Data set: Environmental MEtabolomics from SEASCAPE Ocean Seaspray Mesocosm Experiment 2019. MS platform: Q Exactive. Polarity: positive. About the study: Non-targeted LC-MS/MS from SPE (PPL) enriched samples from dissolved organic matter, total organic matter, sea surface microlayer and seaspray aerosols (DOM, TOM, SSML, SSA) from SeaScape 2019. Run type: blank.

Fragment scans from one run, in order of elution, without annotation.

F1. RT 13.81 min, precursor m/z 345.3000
strong (>30%): 241.2353 242.2384
medium (5-30%): 240.2319
weak (<5%): 63.0845 107.0001 197.8094 212.7555 265.9416 268.2471

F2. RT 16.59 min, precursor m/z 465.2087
strong (>30%): 287.9607 328.9833 354.0765 367.0870 379.1371 460.1641
medium (5-30%): 62.0236 170.9426 248.9193 264.1754 282.9818 303.1599 311.0163 314.9695 325.0384 342.9998 353.0710 419.1776

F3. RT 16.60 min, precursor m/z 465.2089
strong (>30%): 287.9583 328.9851 354.0783 367.0856 379.1344 460.1666
medium (5-30%): 61.9373 145.0160 199.0930 236.0722 249.0281 296.9955 314.9733 325.0399 326.0460 394.1558 409.1817 442.1562

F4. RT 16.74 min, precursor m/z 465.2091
strong (>30%): 274.1227 287.9600 328.9871 332.9914 343.0024 354.0791 367.0869 379.1353 380.1444 394.1610 429.2816 442.1565 460.1641
medium (5-30%): 296.9972 311.0246 314.9697 353.0724 390.2033

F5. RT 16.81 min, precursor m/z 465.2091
strong (>30%): 287.9611 301.9767 325.0421 328.9871 354.0799 367.0855 379.1349 429.2827 460.1691
medium (5-30%): 81.8730 105.0485 110.8759 130.9490 170.9486 233.0857 314.9684 329.0361 353.0709

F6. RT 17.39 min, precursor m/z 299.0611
strong (>30%): 99.0904 240.2300 283.0451 285.0272
medium (5-30%): 69.0144 80.0939 100.0745 122.8687 127.1229 136.9623 137.8792 161.0285 180.9884 181.0028 243.8933 269.8798 281.1565

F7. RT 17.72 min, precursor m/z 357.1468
strong (>30%): 357.1465
medium (5-30%): 296.2942
weak (<5%): 96.9532 123.1312 240.7991 268.1280 320.9949 351.3641

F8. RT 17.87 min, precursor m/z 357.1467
strong (>30%): 357.1463
medium (5-30%): 191.0082 296.2957
weak (<5%): 87.8726 100.0512 205.0851 209.1654 220.2569 270.8582 347.0771

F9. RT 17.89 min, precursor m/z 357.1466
strong (>30%): 357.1466
weak (<5%): 53.9038 55.0032 63.0344 117.0982 200.1517 218.8106 283.7677 293.7115 296.2911 303.1783

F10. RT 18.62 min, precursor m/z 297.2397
strong (>30%): 122.0709 297.2396
medium (5-30%): 56.9123 57.0230 57.9868 75.0489 79.0968 124.0038 124.0742 186.9519 237.0588 269.1047

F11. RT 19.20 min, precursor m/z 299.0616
strong (>30%): 285.0275
medium (5-30%): 53.0599 59.0733 80.8773 90.9715 100.0992 155.8814 282.1453 283.0487 289.8536

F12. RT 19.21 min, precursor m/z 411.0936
strong (>30%): 411.0929
medium (5-30%): 324.9839 342.9968 394.9377
weak (<5%): 56.9005 88.9675 126.1660 145.1342 164.9397 168.9963 196.0840 225.0448 227.0256 247.9356 294.3234 299.0117 358.2235 381.3178

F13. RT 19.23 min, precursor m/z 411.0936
strong (>30%): 411.0925
medium (5-30%): 53.9230 53.9476 56.9174 111.0439 140.0448 144.0580 177.1786 184.0517 201.9020 235.7565 253.8833 302.8331 394.9365

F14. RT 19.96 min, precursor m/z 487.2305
strong (>30%): 487.2303
medium (5-30%): 142.9383 367.2810
weak (<5%): 319.2217 363.2478 383.2765 407.2730

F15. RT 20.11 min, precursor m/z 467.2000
strong (>30%): 198.9644 242.9541 311.0894 355.0792
medium (5-30%): 467.2036
weak (<5%): 62.9815 224.9440 385.2908

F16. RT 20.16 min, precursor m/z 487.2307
strong (>30%): 487.2306
medium (5-30%): 142.9383 367.2814
weak (<5%): 160.9489 371.1616 407.2742

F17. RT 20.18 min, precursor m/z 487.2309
strong (>30%): 487.2309
medium (5-30%): 142.9384 367.2817
weak (<5%): 371.1616 407.2734

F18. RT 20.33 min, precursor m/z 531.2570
strong (>30%): 531.2568
medium (5-30%): 411.3075 451.3003
weak (<5%): 142.9380 427.3008

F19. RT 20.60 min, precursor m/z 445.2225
strong (>30%): 202.9617 220.9723
medium (5-30%): 123.0043 155.8242
weak (<5%): 50.9933 62.9894 69.9835 100.0545 115.9608 141.9534 182.8387 183.1635 235.1294 253.7238 261.3003 394.2957 405.1623 415.8513

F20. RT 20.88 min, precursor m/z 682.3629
strong (>30%): 337.0235 393.0863 525.1796 526.1844 581.2422 582.2462
medium (5-30%): 115.0862 147.1171 239.0475 295.1091 338.0251 394.0890 469.1172 470.1225 637.3026
weak (<5%): 83.0490 148.1194 638.3041

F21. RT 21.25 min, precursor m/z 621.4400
strong (>30%): 56.9506 80.9663 90.9883 99.1340 111.0502 182.9531 244.9566 256.2769 274.0015 308.2056 324.0380 344.9161 442.2950 446.9140 450.9030 499.3593 501.3656
medium (5-30%): 401.2364

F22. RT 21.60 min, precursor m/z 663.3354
strong (>30%): 543.3857 663.3350
medium (5-30%): 544.3896
weak (<5%): 154.9957 495.2681 583.3724 660.1192

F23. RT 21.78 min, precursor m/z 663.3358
strong (>30%): 543.3861 663.3357
medium (5-30%): 544.3900
weak (<5%): 142.9373 239.0878 265.1000 309.1281 583.3759

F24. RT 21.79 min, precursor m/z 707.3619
strong (>30%): 707.3613
medium (5-30%): 587.4125
weak (<5%): 58.0315 58.9399 59.9634 71.9674 73.9335 96.0170 138.1337 193.1879 268.0381 328.0790 400.6979 410.1404 496.7530 517.3303 522.7357 588.4088

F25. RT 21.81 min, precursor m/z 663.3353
strong (>30%): 543.3853 663.3349
medium (5-30%): 544.3885
weak (<5%): 142.9383 239.0858 265.1024 283.1135 583.3749

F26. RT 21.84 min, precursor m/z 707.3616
strong (>30%): 707.3615
medium (5-30%): 587.4124 588.4157
weak (<5%): 65.9007 95.8671 102.8506 103.0143 255.2846 268.0470 305.2393 309.1253 440.1317 441.0555 476.9874 484.7776 490.0497 499.4803 642.0879

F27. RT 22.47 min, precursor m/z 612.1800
strong (>30%): 91.0570 167.0551 239.0947 285.0091 287.0086 299.0610 301.0587 357.0671
medium (5-30%): 240.0947 241.0914 268.9778 270.9748 286.0102 300.0618 303.0194 305.0178 355.0701 420.9932

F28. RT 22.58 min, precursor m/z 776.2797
strong (>30%): 91.0571 167.0551 243.0865 299.0620 344.9758
medium (5-30%): 135.0367 169.0671 225.0411 225.0746 245.0658 247.0769 286.9899 299.0926 359.0277 359.0614 415.0340 423.7152 719.4355

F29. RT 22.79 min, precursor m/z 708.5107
strong (>30%): 439.2025 495.2652
medium (5-30%): 383.1403 551.3272

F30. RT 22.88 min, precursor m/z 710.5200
strong (>30%): 440.2073 496.2689 497.2713
medium (5-30%): 384.1384 385.1429 439.2007 441.2086 495.2652 552.3269 553.3307
weak (<5%): 132.9904 318.8427 500.5344 586.0862

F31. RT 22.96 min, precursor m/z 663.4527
strong (>30%): 439.2025 495.2650
medium (5-30%): 383.1400 440.2063 496.2683 551.3264
weak (<5%): 327.0765

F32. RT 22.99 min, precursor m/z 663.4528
strong (>30%): 439.2025 495.2651
medium (5-30%): 383.1403 551.3268
weak (<5%): 327.0768

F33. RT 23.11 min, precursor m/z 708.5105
strong (>30%): 439.2031 495.2650
medium (5-30%): 383.1390 551.3288
weak (<5%): 68.0867 698.8510

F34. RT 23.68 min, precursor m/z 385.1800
strong (>30%): 385.1801
medium (5-30%): 142.9378 144.9339 144.9426
weak (<5%): 57.9403 71.9209 73.9287 88.9260 116.0363 124.0405 200.8215 280.7849 285.3464 305.2336 335.6980 368.8548

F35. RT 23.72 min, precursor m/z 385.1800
strong (>30%): 144.9339 385.1789
medium (5-30%): 142.9385 263.9425
weak (<5%): 84.8918 89.0782 152.0214 202.9657 261.1663 264.7892

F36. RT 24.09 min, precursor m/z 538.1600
strong (>30%): 167.0551 299.0611 300.0616 301.0587 346.9737
medium (5-30%): 91.0569 114.0728 149.0444 168.0557 169.0514 223.0644 225.0407 239.0942 241.0909 283.0502 344.9738 345.9760 361.0258

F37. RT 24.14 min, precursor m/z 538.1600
strong (>30%): 167.0547 299.0611 300.0619 301.0587
medium (5-30%): 91.0571 149.0432 151.0398 151.1952 168.0544 169.0505 239.0933 283.0467 346.9742 361.0242 385.1772 417.0359 470.3601 500.8591

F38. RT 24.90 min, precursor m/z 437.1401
strong (>30%): 191.0364 205.0519 207.0313 232.0761 233.0832 246.0912 247.0982 334.1674 414.1238 432.1345
medium (5-30%): 116.9718 203.0364 219.0675 249.0784 260.1070 273.1161 274.1230 311.1515

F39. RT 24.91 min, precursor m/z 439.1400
strong (>30%): 193.0316 207.0469 209.0266 234.0710 235.0785 248.0862 249.0945 336.1625 416.1198 434.1302
medium (5-30%): 205.0319 221.0634 233.0831 251.0730 275.1091 276.1180 313.1472 439.1371

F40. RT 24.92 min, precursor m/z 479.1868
strong (>30%): 191.0361 232.0753 246.0909 260.1065 274.1221 286.9879 301.0033 316.1688 325.0392 339.0556
medium (5-30%): 205.0518 207.0309 247.0993 261.1143 282.9929 288.1379 297.0088 451.1656
